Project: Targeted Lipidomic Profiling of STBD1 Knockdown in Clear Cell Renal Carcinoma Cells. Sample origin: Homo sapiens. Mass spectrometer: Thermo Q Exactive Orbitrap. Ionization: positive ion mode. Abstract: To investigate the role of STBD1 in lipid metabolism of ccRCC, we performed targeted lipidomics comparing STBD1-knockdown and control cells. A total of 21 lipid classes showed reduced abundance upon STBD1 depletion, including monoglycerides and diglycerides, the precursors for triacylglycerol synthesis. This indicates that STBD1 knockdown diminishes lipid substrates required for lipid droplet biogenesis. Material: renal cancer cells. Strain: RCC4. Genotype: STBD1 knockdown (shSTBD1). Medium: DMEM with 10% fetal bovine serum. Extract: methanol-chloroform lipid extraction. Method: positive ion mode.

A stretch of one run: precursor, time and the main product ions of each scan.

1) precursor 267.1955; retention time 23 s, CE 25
123.1174 [373]; 125.1088 [322]; 164.9301 [468]; 238.8983 [526]; 249.1886 [443]; 267.1950 [999]

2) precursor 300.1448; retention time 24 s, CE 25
105.9878 [58]; 236.2815 [63]; 286.3470 [61]; 300.1453 [999]

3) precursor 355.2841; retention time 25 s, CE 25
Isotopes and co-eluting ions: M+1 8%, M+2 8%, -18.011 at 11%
81.0703 [387]; 138.0063 [259]; 138.1549 [301]; 222.2567 [278]; 355.2826 [999]

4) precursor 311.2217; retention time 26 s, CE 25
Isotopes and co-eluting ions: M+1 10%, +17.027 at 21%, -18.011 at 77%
83.0085 [817]; 94.8717 [823]; 181.7957 [767]; 183.0042 [999]; 270.7013 [952]

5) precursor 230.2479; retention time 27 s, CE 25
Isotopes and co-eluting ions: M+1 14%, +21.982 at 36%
97.4842 [107]; 122.5544 [74]; 181.4098 [73]; 230.2478 [999]

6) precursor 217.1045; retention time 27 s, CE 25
80.9484 [317]; 111.0439 [112]; 142.1522 [80]; 152.9779 [65]; 170.9802 [78]; 217.1050 [999]

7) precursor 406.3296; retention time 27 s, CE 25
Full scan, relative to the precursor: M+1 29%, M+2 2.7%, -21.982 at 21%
345.3511 [73]; 360.3238 [882]; 378.9549 [92]; 406.3284 [999]

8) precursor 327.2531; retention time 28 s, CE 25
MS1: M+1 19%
83.0859 [499]; 89.0600 [461]; 127.1118 [768]; 129.1735 [365]; 133.0866 [490]; 218.0293 [422]; 294.7930 [402]; 327.2512 [999]

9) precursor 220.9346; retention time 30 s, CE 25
90.9773 [999]; 95.6148 [49]; 97.6331 [49]; 163.2552 [55]

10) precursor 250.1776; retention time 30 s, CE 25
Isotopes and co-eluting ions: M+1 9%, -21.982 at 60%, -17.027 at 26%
95.1201 [76]; 250.1781 [999]

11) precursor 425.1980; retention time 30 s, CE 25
88.1127 [999]; 90.9773 [460]; 102.1281 [265]; 152.8028 [276]; 188.2012 [273]; 220.9350 [704]; 288.9216 [285]

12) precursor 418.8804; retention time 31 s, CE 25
90.9771 [999]; 105.9316 [314]; 250.0648 [493]; 400.3983 [428]

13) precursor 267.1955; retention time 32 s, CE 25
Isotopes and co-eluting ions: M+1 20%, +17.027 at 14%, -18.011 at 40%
98.1006 [352]; 164.9309 [615]; 204.2234 [366]; 267.1948 [999]

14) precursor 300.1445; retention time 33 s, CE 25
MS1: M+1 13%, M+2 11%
97.4808 [113]; 104.5058 [61]; 115.9896 [52]; 136.5392 [51]; 145.8274 [54]; 300.1447 [999]

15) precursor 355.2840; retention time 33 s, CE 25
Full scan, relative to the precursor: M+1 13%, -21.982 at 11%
75.9192 [316]; 116.9626 [368]; 307.7123 [410]; 355.2829 [999]

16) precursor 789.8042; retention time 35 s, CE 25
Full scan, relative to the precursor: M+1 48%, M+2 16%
83.0912 [141]; 511.0582 [195]; 532.2110 [169]; 685.8318 [189]; 789.8083 [999]

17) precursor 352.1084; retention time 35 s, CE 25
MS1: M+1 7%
78.6026 [60]; 97.4803 [67]; 102.1283 [999]; 108.5748 [56]; 120.9282 [56]

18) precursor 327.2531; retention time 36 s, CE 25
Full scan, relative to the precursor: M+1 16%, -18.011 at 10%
81.0703 [395]; 89.0604 [418]; 109.1012 [788]; 127.1123 [728]; 133.0862 [316]; 315.2605 [313]; 327.2522 [999]

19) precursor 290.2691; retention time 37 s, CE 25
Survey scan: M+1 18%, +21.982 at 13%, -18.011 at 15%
79.0427 [64]; 90.9779 [80]; 99.9976 [65]; 242.2482 [161]; 290.2683 [999]

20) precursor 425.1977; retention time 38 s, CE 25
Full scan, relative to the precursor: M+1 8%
88.1127 [999]; 90.9775 [483]; 102.1287 [440]; 118.9944 [271]; 133.0401 [298]; 149.1237 [338]; 288.9225 [536]; 361.6597 [329]

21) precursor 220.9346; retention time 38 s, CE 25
90.9773 [999]; 114.8866 [50]; 203.1441 [67]

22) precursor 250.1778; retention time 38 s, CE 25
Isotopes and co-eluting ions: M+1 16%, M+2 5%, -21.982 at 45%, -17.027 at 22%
138.0552 [83]; 217.1110 [77]; 233.8853 [68]; 241.0774 [79]; 250.1785 [999]

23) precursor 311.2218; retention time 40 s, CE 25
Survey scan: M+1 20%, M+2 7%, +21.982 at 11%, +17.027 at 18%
90.9123 [995]; 97.4804 [996]; 125.7605 [975]; 169.5911 [999]; 215.0945 [928]

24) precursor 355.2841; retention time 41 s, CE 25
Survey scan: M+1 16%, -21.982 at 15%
80.7428 [259]; 97.4802 [397]; 112.9325 [245]; 116.5236 [225]; 326.5102 [261]; 355.2827 [999]

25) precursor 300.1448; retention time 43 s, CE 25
97.5264 [44]; 106.3413 [41]; 128.6838 [48]; 135.5430 [42]; 210.4607 [43]; 222.8674 [43]; 244.0266 [44]; 300.1447 [999]

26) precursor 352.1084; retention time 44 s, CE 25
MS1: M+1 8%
80.9486 [133]; 102.1283 [999]; 138.9635 [151]; 218.0038 [151]

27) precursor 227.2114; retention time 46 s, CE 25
83.0224 [41]; 84.0816 [21]; 95.0221 [23]; 112.0486 [171]; 138.0276 [176]; 155.0541 [106]; 167.0541 [999]; 210.0603 [22]; 210.1854 [201]; 227.2116 [28]

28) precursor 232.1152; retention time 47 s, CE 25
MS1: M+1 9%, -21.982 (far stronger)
85.0291 [7]; 232.1157 [999]

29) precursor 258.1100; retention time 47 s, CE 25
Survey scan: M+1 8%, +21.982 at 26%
86.0971 [31]; 104.1075 [999]; 125.0000 [45]; 184.0734 [49]; 258.1107 [303]

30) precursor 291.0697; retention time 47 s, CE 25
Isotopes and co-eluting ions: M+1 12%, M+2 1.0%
159.0279 [999]; 291.0702 [119]

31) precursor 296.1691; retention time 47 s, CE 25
104.1075 [32]; 160.0346 [130]; 169.9860 [62]; 193.1314 [338]; 236.1371 [921]; 236.1575 [24]; 296.1690 [999]

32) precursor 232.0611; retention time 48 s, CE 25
232.0668 [9]; 232.0769 [5]; 232.1157 [999]; 232.1540 [7]; 232.1638 [6]

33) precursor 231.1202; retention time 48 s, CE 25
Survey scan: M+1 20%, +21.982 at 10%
86.0971 [14]; 132.1019 [6]; 171.0624 [8]; 231.1204 [999]

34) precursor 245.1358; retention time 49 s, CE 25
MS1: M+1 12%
86.0971 [21]; 245.1361 [999]

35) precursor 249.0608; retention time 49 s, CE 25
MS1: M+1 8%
83.0222 [8]; 117.9881 [12]; 150.0589 [9]; 191.0405 [12]; 249.0612 [999]

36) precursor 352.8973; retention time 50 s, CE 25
80.9487 [522]; 90.9773 [520]; 158.9640 [279]; 216.9230 [158]; 226.9526 [100]; 249.1938 [173]; 250.1976 [571]; 275.2096 [224]; 292.1998 [120]; 293.2033 [999]

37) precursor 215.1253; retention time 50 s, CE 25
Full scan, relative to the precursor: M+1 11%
215.1256 [999]; 215.1597 [5]; 215.1688 [7]

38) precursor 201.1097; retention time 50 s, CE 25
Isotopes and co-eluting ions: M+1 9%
81.0705 [5]; 88.0762 [7]; 102.0919 [6]; 201.1099 [999]

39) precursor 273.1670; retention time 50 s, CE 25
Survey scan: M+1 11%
273.1346 [19]; 273.1430 [17]; 273.1674 [999]; 273.2292 [6]

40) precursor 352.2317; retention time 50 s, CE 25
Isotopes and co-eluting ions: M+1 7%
249.1938 [999]; 292.1995 [799]

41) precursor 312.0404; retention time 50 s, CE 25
117.0911 [26]; 176.0660 [999]; 252.1118 [37]

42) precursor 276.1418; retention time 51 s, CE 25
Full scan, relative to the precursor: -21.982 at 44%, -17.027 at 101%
118.9119 [6]; 171.0631 [11]; 172.1329 [7]; 203.2369 [6]; 214.2163 [32]; 230.1223 [11]; 263.8641 [7]; 276.1425 [999]

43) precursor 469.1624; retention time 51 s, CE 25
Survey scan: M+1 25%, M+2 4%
114.0918 [8]; 120.8472 [6]; 397.2608 [7]; 424.3925 [7]; 469.1626 [999]

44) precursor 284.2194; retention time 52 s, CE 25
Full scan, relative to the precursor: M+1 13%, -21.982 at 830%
152.0575 [8]; 284.2196 [999]

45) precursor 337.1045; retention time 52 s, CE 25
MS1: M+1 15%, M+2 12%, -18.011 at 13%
87.0447 [98]; 88.1056 [62]; 101.0603 [163]; 337.1040 [999]

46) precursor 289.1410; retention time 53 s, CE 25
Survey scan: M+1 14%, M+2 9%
87.9772 [21]; 178.2042 [14]; 201.8268 [14]; 247.8581 [15]; 289.1385 [999]

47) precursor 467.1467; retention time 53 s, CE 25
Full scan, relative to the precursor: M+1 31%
143.0684 [37]; 170.0784 [40]; 208.0415 [34]; 376.2226 [49]; 467.1471 [999]

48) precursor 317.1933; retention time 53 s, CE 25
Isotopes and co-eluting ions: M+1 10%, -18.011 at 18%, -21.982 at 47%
134.0642 [10]; 148.9874 [10]; 257.1356 [14]; 317.1938 [999]

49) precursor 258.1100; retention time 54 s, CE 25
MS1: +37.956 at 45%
86.0971 [20]; 104.1075 [999]; 125.0000 [49]; 184.0734 [55]; 258.1111 [227]

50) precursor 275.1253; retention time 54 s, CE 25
198.1810 [30]; 232.7562 [26]; 275.1251 [999]

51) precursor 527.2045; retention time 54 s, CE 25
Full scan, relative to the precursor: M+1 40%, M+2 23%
88.1126 [13]; 113.1077 [69]; 244.9436 [10]; 250.1124 [9]; 527.2050 [999]

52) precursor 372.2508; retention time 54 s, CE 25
97.4843 [78]; 116.8050 [51]; 118.4622 [39]; 167.5967 [58]; 222.8106 [53]; 372.2469 [999]

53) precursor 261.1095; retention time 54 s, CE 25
158.0997 [156]; 225.7443 [140]; 261.1073 [999]

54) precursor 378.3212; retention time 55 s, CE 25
82.9915 [13]; 108.9368 [13]; 228.2316 [37]; 272.2583 [252]; 295.1918 [19]; 304.1904 [18]; 316.2852 [127]; 378.3203 [999]

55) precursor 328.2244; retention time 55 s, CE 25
151.0948 [952]; 178.9334 [891]; 281.8872 [999]

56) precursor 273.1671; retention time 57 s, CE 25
273.0904 [548]; 273.1659 [559]; 273.2625 [999]; 273.2924 [124]

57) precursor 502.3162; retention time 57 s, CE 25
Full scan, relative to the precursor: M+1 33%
88.1128 [999]; 119.0860 [25]

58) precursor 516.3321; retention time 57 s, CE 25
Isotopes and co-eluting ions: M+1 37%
85.1019 [38]; 102.1283 [999]; 119.0859 [77]

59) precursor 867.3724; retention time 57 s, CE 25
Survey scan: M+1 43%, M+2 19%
453.1678 [999]

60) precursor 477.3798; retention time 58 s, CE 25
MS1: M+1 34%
102.1283 [999]
